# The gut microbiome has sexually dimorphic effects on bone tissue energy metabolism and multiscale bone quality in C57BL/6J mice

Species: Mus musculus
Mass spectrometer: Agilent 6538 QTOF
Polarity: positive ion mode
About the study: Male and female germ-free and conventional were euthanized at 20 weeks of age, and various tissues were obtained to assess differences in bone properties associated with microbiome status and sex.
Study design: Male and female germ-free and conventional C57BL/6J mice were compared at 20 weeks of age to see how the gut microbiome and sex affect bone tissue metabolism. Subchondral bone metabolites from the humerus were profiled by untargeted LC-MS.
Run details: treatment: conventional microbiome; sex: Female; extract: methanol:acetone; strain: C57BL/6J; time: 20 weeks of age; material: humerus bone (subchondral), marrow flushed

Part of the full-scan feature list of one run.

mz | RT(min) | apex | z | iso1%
110.067 | 20.25 | 1.1e3 | - | -
266.954 | 20.25 | 1.0e3 | - | -
111.943 | 20.27 | 2.6e3 | - | -
267.113 | 20.27 | 1.1e3 | - | -
132.063 | 20.30 | 2.1e3 | - | -
142.958 | 20.30 | 1.8e3 | - | -
135.001 | 20.32 | 1.6e3 | - | -
133.008 | 20.34 | 1.3e3 | - | -
100.939 | 20.36 | 4.5e3 | - | -
244.915 | 20.36 | 2.5e3 | - | -
204.884 | 20.36 | 1.3e3 | - | -
143.995 | 20.39 | 1.5e3 | - | -
1543.935 | 20.39 | 1.1e3 | - | -
147.087 | 20.41 | 1.6e3 | - | -
110.056 | 20.43 | 1.6e3 | - | -
220.880 | 20.43 | 1.5e3 | - | -
305.239 | 20.43 | 1.4e3 | - | -
174.874 | 20.43 | 1.4e3 | - | -
215.119 | 20.46 | 1.5e3 | - | -
130.155 | 20.46 | 1.2e3 | - | -
176.926 | 20.48 | 4.2e3 | - | -
195.909 | 20.50 | 3.0e3 | - | -
220.875 | 20.50 | 1.8e3 | - | -
150.933 | 20.50 | 1.6e3 | - | -
381.291 | 20.50 | 1.6e3 | - | -
305.148 | 20.50 | 1.3e3 | - | -
114.985 | 20.52 | 1.4e3 | - | -
162.912 | 20.52 | 1.0e3 | - | -
245.095 | 20.55 | 1.3e3 | - | -
111.965 | 20.55 | 1.3e3 | - | -
139.002 | 20.57 | 2.1e3 | - | -
208.906 | 20.57 | 1.3e3 | - | -
102.951 | 20.59 | 2.5e3 | - | -
243.936 | 20.59 | 1.5e3 | - | -
114.088 | 20.59 | 1.3e3 | - | -
153.000 | 20.59 | 1.3e3 | - | -
220.927 | 20.61 | 2.3e3 | - | -
137.962 | 20.61 | 2.2e3 | - | -
161.981 | 20.64 | 2.3e3 | - | -
114.914 | 20.64 | 1.8e3 | - | -
126.062 | 20.64 | 1.3e3 | - | -
114.951 | 20.66 | 4.5e3 | - | -
142.974 | 20.66 | 3.1e3 | - | -
250.174 | 20.66 | 1.0e3 | - | -
116.928 | 20.68 | 4.6e3 | - | -
150.912 | 20.68 | 1.8e3 | - | -
105.940 | 20.68 | 1.3e3 | - | -
217.103 | 20.71 | 4.4e3 | - | -
111.940 | 20.71 | 1.9e3 | - | -
138.961 | 20.71 | 1.8e3 | - | -
143.991 | 20.73 | 1.3e3 | - | -
191.933 | 20.73 | 1.2e3 | - | -
244.915 | 20.77 | 2.7e3 | - | -
120.949 | 20.77 | 1.8e3 | - | -
110.056 | 20.77 | 1.5e3 | - | -
116.958 | 20.77 | 1.4e3 | - | -
246.900 | 20.77 | 1.2e3 | - | -
145.925 | 20.80 | 1.7e3 | - | -
149.905 | 20.80 | 1.4e3 | - | -
269.129 | 20.80 | 1.1e3 | - | -
130.998 | 20.82 | 3.6e3 | - | -
158.972 | 20.82 | 3.1e3 | - | -
111.943 | 20.82 | 2.8e3 | - | -
123.054 | 20.82 | 2.2e3 | - | -
116.992 | 20.82 | 2.2e3 | - | -
243.936 | 20.82 | 1.4e3 | - | -
198.909 | 20.82 | 1.2e3 | - | -
130.982 | 20.84 | 2.6e3 | - | -
193.928 | 20.86 | 4.3e3 | - | -
246.857 | 20.86 | 2.3e3 | - | -
100.074 | 20.86 | 1.6e3 | - | -
100.939 | 20.89 | 4.4e3 | - | -
297.164 | 20.89 | 1.4e3 | - | -
266.954 | 20.89 | 1.1e3 | - | -
146.077 | 20.91 | 1.9e3 | - | -
112.987 | 20.91 | 1.5e3 | - | -
161.977 | 20.93 | 2.1e3 | - | -
126.965 | 20.93 | 2.1e3 | - | -
147.087 | 20.93 | 1.5e3 | - | -
121.968 | 20.93 | 1.3e3 | - | -
111.965 | 20.96 | 1.5e3 | - | -
295.188 | 20.96 | 1.3e3 | - | -
193.923 | 20.98 | 4.1e3 | - | -
177.955 | 20.98 | 1.5e3 | - | -
1243.957 | 21.00 | 3.0e3 | - | -
193.991 | 21.00 | 2.3e3 | - | -
120.949 | 21.00 | 1.7e3 | - | -
231.900 | 21.02 | 1.5e3 | - | -
132.099 | 21.02 | 1.4e3 | - | -
137.962 | 21.05 | 2.4e3 | - | -
204.889 | 21.05 | 1.6e3 | - | -
148.906 | 21.07 | 2.2e3 | - | -
132.936 | 21.07 | 1.9e3 | - | -
231.905 | 21.07 | 1.8e3 | - | -
113.939 | 21.07 | 1.3e3 | - | -
153.000 | 21.07 | 1.3e3 | - | -
134.997 | 21.07 | 1.2e3 | - | -
126.997 | 21.09 | 1.4e3 | - | -
106.047 | 21.09 | 1.3e3 | - | -
220.932 | 21.11 | 1.8e3 | - | -
217.103 | 21.14 | 4.3e3 | - | -
110.941 | 21.14 | 2.3e3 | - | -
132.063 | 21.14 | 2.0e3 | - | -
174.874 | 21.14 | 1.7e3 | - | -
277.210 | 21.14 | 1.3e3 | - | -
114.088 | 21.14 | 1.3e3 | - | -
150.123 | 21.14 | 1.0e3 | - | -
102.123 | 21.14 | 9.6e2 | - | -
158.976 | 21.16 | 3.6e3 | - | -
156.957 | 21.16 | 1.4e3 | - | -
108.077 | 21.16 | 1.3e3 | - | -
112.046 | 21.18 | 1.3e3 | - | -
149.042 | 21.20 | 2.2e3 | - | -
193.972 | 21.20 | 2.0e3 | - | -
301.134 | 21.20 | 2.0e3 | - | -
223.088 | 21.20 | 1.1e3 | - | -
425.210 | 21.23 | 2.0e3 | - | -
143.995 | 21.23 | 1.8e3 | - | -
123.054 | 21.25 | 2.3e3 | - | -
220.927 | 21.25 | 1.2e3 | - | -
139.002 | 21.27 | 1.7e3 | - | -
173.076 | 21.27 | 1.6e3 | - | -
269.129 | 21.27 | 1.4e3 | - | -
102.053 | 21.30 | 3.6e3 | - | -
105.940 | 21.30 | 1.7e3 | - | -
285.276 | 21.32 | 3.6e3 | - | -
215.119 | 21.32 | 1.8e3 | - | -
1221.977 | 21.32 | 1.7e3 | - | -
250.174 | 21.32 | 1.3e3 | - | -
172.093 | 21.32 | 1.2e3 | - | -
307.254 | 21.32 | 1.1e3 | - | -
413.261 | 21.34 | 3.8e3 | - | -
267.113 | 21.34 | 1.2e3 | - | -
289.119 | 21.34 | 1.2e3 | - | -
158.972 | 21.36 | 1.6e3 | - | -
134.988 | 21.36 | 1.1e3 | - | -
267.261 | 21.39 | 1.4e3 | - | -
114.962 | 21.39 | 1.2e3 | - | -
441.287 | 21.39 | 1.0e3 | - | -
100.074 | 21.41 | 1.7e3 | - | -
243.888 | 21.41 | 1.5e3 | - | -
230.884 | 21.41 | 1.1e3 | - | -
319.219 | 21.41 | 1.1e3 | - | -
231.905 | 21.43 | 9.2e2 | - | -
297.164 | 21.48 | 1.6e3 | - | -
205.905 | 21.48 | 1.3e3 | - | -
259.108 | 21.48 | 1.2e3 | - | -
126.062 | 21.50 | 2.1e3 | - | -
126.997 | 21.50 | 1.1e3 | - | -
148.093 | 21.50 | 1.1e3 | - | -
128.960 | 21.50 | 1.1e3 | - | -
148.105 | 21.55 | 1.1e3 | - | -
115.960 | 21.57 | 1.2e3 | - | -
102.127 | 21.57 | 1.1e3 | - | -
141.953 | 21.57 | 9.1e2 | - | -
381.291 | 21.59 | 2.2e3 | - | -
120.968 | 21.59 | 1.2e3 | - | -
288.918 | 21.59 | 1.2e3 | - | -
239.158 | 21.59 | 1.0e3 | - | -
126.961 | 21.61 | 1.9e3 | - | -
111.940 | 21.61 | 1.5e3 | - | -
139.104 | 21.61 | 1.2e3 | - | -
226.173 | 21.61 | 8.2e2 | - | -
137.958 | 21.64 | 1.2e3 | - | -
137.106 | 21.66 | 3.8e3 | - | -
262.918 | 21.66 | 1.4e3 | - | -
128.069 | 21.66 | 9.8e2 | - | -
414.266 | 21.68 | 1.3e3 | - | -
285.271 | 21.70 | 2.1e3 | - | -
172.089 | 21.73 | 1.6e3 | - | -
291.187 | 21.75 | 1.4e3 | - | -
132.099 | 21.75 | 1.2e3 | - | -
217.097 | 21.80 | 5.4e3 | - | -
161.101 | 21.80 | 1.0e3 | - | -
111.943 | 21.82 | 1.4e3 | - | -
166.128 | 21.84 | 2.2e3 | - | -
186.907 | 21.84 | 1.0e3 | - | -
256.255 | 21.86 | 8.8e2 | - | -
301.140 | 21.91 | 1.2e3 | - | -
437.190 | 21.93 | 3.1e3 | - | -
438.187 | 21.95 | 1.2e3 | - | -
132.063 | 21.95 | 1.1e3 | - | -
334.879 | 21.98 | 2.9e3 | - | -
249.904 | 21.98 | 2.2e3 | - | -
419.855 | 21.98 | 2.1e3 | - | -
453.786 | 21.98 | 1.7e3 | - | -
173.076 | 21.98 | 1.3e3 | - | -
226.173 | 21.98 | 1.1e3 | - | -
165.922 | 22.00 | 3.0e3 | - | -
301.134 | 22.00 | 1.3e3 | - | -
225.875 | 22.02 | 1.7e3 | - | -
623.742 | 22.02 | 1.6e3 | - | -
250.900 | 22.04 | 3.9e3 | - | -
277.917 | 22.04 | 3.8e3 | - | -
393.833 | 22.04 | 2.6e3 | - | -
590.809 | 22.04 | 1.9e3 | - | -
648.760 | 22.04 | 1.9e3 | - | -
158.070 | 22.04 | 1.7e3 | - | -
621.746 | 22.04 | 1.5e3 | - | -
480.803 | 22.04 | 1.1e3 | - | -
335.872 | 22.07 | 5.3e3 | - | -
308.859 | 22.07 | 4.2e3 | - | -
142.945 | 22.07 | 2.8e3 | - | -
420.853 | 22.07 | 2.5e3 | - | -
223.878 | 22.07 | 2.4e3 | - | -
563.787 | 22.07 | 2.2e3 | - | -
536.769 | 22.07 | 2.1e3 | - | -
269.860 | 22.07 | 1.7e3 | - | -
478.807 | 22.07 | 1.6e3 | - | -
439.812 | 22.07 | 1.3e3 | - | -
308.853 | 22.09 | 4.5e3 | - | -
192.941 | 22.09 | 4.1e3 | - | -
362.890 | 22.09 | 2.9e3 | - | -
395.830 | 22.09 | 1.7e3 | - | -
337.870 | 22.09 | 1.6e3 | - | -
565.788 | 22.09 | 1.5e3 | - | -
708.717 | 22.09 | 1.3e3 | - | -
596.724 | 22.09 | 1.0e3 | - | -
310.855 | 22.11 | 2.6e3 | - | -
283.833 | 22.11 | 2.5e3 | - | -
505.829 | 22.11 | 2.3e3 | - | -
252.898 | 22.11 | 1.7e3 | - | -
368.811 | 22.11 | 1.2e3 | - | -
124.936 | 22.11 | 1.2e3 | - | -
297.164 | 22.14 | 1.7e3 | - | -
471.847 | 22.14 | 1.7e3 | - | -
153.120 | 22.14 | 1.7e3 | - | -
451.788 | 22.14 | 1.5e3 | - | -
124.474 | 22.16 | 2.8e3 | - | -
161.106 | 22.16 | 2.0e3 | - | -
133.072 | 22.16 | 1.9e3 | - | -
318.884 | 22.16 | 1.8e3 | - | -
386.873 | 22.16 | 1.4e3 | - | -
256.261 | 22.16 | 1.3e3 | - | -
124.384 | 22.18 | 4.1e3 | - | -
215.083 | 22.18 | 3.4e3 | - | -
124.621 | 22.18 | 1.7e3 | - | -
328.917 | 22.18 | 1.4e3 | - | -
174.143 | 22.20 | 3.8e3 | - | -
215.119 | 22.20 | 3.4e3 | - | -
124.466 | 22.20 | 3.3e3 | - | -
158.066 | 22.20 | 2.7e3 | - | -
148.089 | 22.20 | 2.7e3 | - | -
124.540 | 22.20 | 2.6e3 | - | -
124.520 | 22.20 | 2.5e3 | - | -
124.734 | 22.20 | 1.4e3 | - | -
338.337 | 22.23 | 1.5e3 | - | -
260.925 | 22.23 | 1.5e3 | - | -
161.101 | 22.25 | 2.7e3 | - | -
206.890 | 22.27 | 2.5e3 | - | -
167.134 | 22.29 | 2.5e3 | - | -
189.134 | 22.29 | 1.6e3 | - | -
175.118 | 22.34 | 3.2e3 | - | -
245.133 | 22.34 | 3.1e3 | - | -
233.906 | 22.34 | 2.4e3 | - | -
116.106 | 22.34 | 2.0e3 | - | -
337.097 | 22.34 | 1.5e3 | - | -
438.187 | 22.36 | 3.0e3 | - | -
349.176 | 22.36 | 2.8e3 | - | -
410.847 | 22.36 | 1.7e3 | - | -
208.886 | 22.36 | 1.6e3 | - | -
175.952 | 22.39 | 2.9e3 | - | -
259.108 | 22.39 | 2.7e3 | - | -
379.907 | 22.39 | 2.5e3 | - | -
252.871 | 22.39 | 2.3e3 | - | -
556.856 | 22.41 | 2.9e3 | - | -
270.969 | 22.43 | 5.2e3 | - | -
295.147 | 22.43 | 2.9e3 | - | -
146.978 | 22.43 | 2.2e3 | - | -
254.244 | 22.43 | 2.0e3 | - | -
369.880 | 22.45 | 2.3e3 | - | -
262.129 | 22.45 | 2.1e3 | - | -
702.859 | 22.45 | 1.9e3 | - | -
404.905 | 22.48 | 3.7e3 | - | -
522.594 | 22.48 | 2.5e3 | - | -
550.620 | 22.50 | 4.2e3 | 1 | 55
437.867 | 22.50 | 2.8e3 | - | -
311.923 | 22.50 | 2.6e3 | - | -
124.322 | 22.50 | 2.4e3 | - | -
489.882 | 22.50 | 1.9e3 | - | -
198.125 | 22.52 | 5.5e3 | - | -
522.586 | 22.52 | 2.8e3 | - | -
268.257 | 22.52 | 2.4e3 | - | -
124.202 | 22.54 | 3.0e3 | - | -
379.913 | 22.54 | 2.5e3 | - | -
289.119 | 22.57 | 3.4e3 | - | -
573.840 | 22.57 | 2.6e3 | - | -
641.825 | 22.57 | 2.5e3 | - | -
295.087 | 22.59 | 2.4e3 | - | -
226.210 | 22.59 | 2.0e3 | - | -
412.844 | 22.59 | 1.9e3 | - | -
215.119 | 22.61 | 3.5e3 | - | -
213.139 | 22.61 | 2.4e3 | - | -
368.417 | 22.61 | 2.3e3 | - | -
176.062 | 22.64 | 3.1e3 | - | -
447.894 | 22.66 | 4.3e3 | - | -
133.956 | 22.66 | 2.8e3 | - | -
394.876 | 22.66 | 2.5e3 | - | -
709.819 | 22.66 | 2.3e3 | - | -
447.901 | 22.68 | 4.0e3 | - | -
227.158 | 22.68 | 2.9e3 | - | -
478.838 | 22.68 | 2.1e3 | - | -
175.030 | 22.70 | 3.4e3 | - | -
331.204 | 22.70 | 2.3e3 | - | -
557.874 | 22.70 | 2.2e3 | - | -
116.102 | 22.73 | 2.6e3 | - | -
104.958 | 22.75 | 4.3e3 | - | -
354.892 | 22.75 | 2.4e3 | - | -
583.873 | 22.79 | 2.9e3 | - | -
666.831 | 22.79 | 2.7e3 | - | -
161.101 | 22.79 | 2.0e3 | - | -
709.810 | 22.82 | 2.8e3 | - | -
530.847 | 22.82 | 2.7e3 | - | -
135.102 | 22.84 | 3.3e3 | - | -
802.797 | 22.84 | 2.3e3 | - | -
104.104 | 22.86 | 5.5e3 | - | -
162.992 | 22.86 | 4.4e3 | - | -
693.843 | 22.86 | 2.9e3 | - | -
913.777 | 22.86 | 2.3e3 | - | -
295.147 | 22.91 | 2.6e3 | - | -
845.787 | 22.91 | 2.6e3 | - | -
389.243 | 22.91 | 2.4e3 | - | -
718.845 | 22.91 | 2.0e3 | - | -
981.763 | 22.93 | 2.1e3 | - | -
761.829 | 22.93 | 2.0e3 | - | -
124.160 | 22.95 | 3.4e3 | - | -
515.882 | 22.95 | 3.3e3 | - | -
598.842 | 22.98 | 4.5e3 | - | -
437.190 | 22.98 | 3.5e3 | - | -
625.854 | 22.98 | 3.1e3 | - | -
750.783 | 22.98 | 2.8e3 | - | -
134.016 | 23.00 | 3.5e3 | - | -
546.823 | 23.02 | 2.6e3 | - | -
734.812 | 23.02 | 2.4e3 | - | -
682.794 | 23.04 | 3.3e3 | - | -
886.760 | 23.04 | 2.5e3 | - | -
870.779 | 23.07 | 3.0e3 | - | -
954.745 | 23.07 | 2.8e3 | - | -
490.861 | 23.09 | 3.2e3 | - | -
719.843 | 23.09 | 3.1e3 | - | -
530.855 | 23.09 | 2.8e3 | - | -
818.770 | 23.09 | 2.8e3 | - | -
447.894 | 23.11 | 3.5e3 | - | -
331.204 | 23.11 | 2.6e3 | - | -
295.087 | 23.11 | 2.5e3 | - | -
990.786 | 23.13 | 2.1e3 | 1 | 98
666.822 | 23.18 | 3.7e3 | - | -
116.106 | 23.18 | 3.2e3 | - | -
447.901 | 23.18 | 2.8e3 | - | -
614.810 | 23.18 | 2.6e3 | - | -
354.892 | 23.20 | 3.0e3 | - | -
284.907 | 23.20 | 2.8e3 | - | -
289.155 | 23.23 | 2.8e3 | - | -
786.826 | 23.23 | 2.7e3 | - | -
938.769 | 23.25 | 3.3e3 | - | -
146.978 | 23.25 | 2.9e3 | - | -
762.809 | 23.27 | 3.8e3 | - | -
694.824 | 23.29 | 3.7e3 | - | -
124.191 | 23.29 | 1.6e3 | - | -
192.155 | 23.32 | 2.7e3 | - | -
259.108 | 23.32 | 2.4e3 | - | -
116.102 | 23.36 | 3.6e3 | - | -
124.160 | 23.36 | 3.0e3 | - | -
734.812 | 23.36 | 2.8e3 | - | -
991.791 | 23.43 | 2.4e3 | - | -
626.838 | 23.45 | 3.2e3 | - | -
422.875 | 23.48 | 3.8e3 | - | -
1006.755 | 23.52 | 3.3e3 | - | -
133.956 | 23.52 | 2.6e3 | - | -
437.183 | 23.54 | 4.1e3 | - | -
854.814 | 23.54 | 2.9e3 | - | -
771.845 | 23.54 | 2.8e3 | - | -
923.803 | 23.54 | 2.7e3 | - | -
907.818 | 23.54 | 2.7e3 | - | -
1074.742 | 23.54 | 2.6e3 | - | -
734.802 | 23.54 | 2.2e3 | - | -
1032.760 | 23.57 | 4.6e3 | - | -
567.882 | 23.57 | 2.8e3 | - | -
1100.746 | 23.59 | 4.5e3 | - | -
948.803 | 23.59 | 4.2e3 | - | -
1246.748 | 23.59 | 4.0e3 | - | -
1236.720 | 23.59 | 3.1e3 | - | -
1059.775 | 23.59 | 2.1e3 | - | -
812.830 | 23.61 | 4.5e3 | - | -
354.886 | 23.61 | 2.8e3 | - | -
1168.733 | 23.63 | 3.6e3 | - | -
762.809 | 23.63 | 3.4e3 | - | -
1016.789 | 23.63 | 3.1e3 | - | -
1382.717 | 23.63 | 2.4e3 | - | -
990.787 | 23.66 | 2.3e3 | - | -
558.852 | 23.68 | 3.3e3 | - | -
922.801 | 23.68 | 2.7e3 | - | -
1178.759 | 23.70 | 5.4e3 | - | -
880.816 | 23.70 | 4.0e3 | - | -
1142.726 | 23.70 | 2.1e3 | - | -
635.874 | 23.72 | 2.4e3 | - | -
1304.705 | 23.72 | 2.3e3 | - | -
598.842 | 23.75 | 3.0e3 | - | -
1314.736 | 23.75 | 3.0e3 | - | -
1084.776 | 23.75 | 2.6e3 | - | -
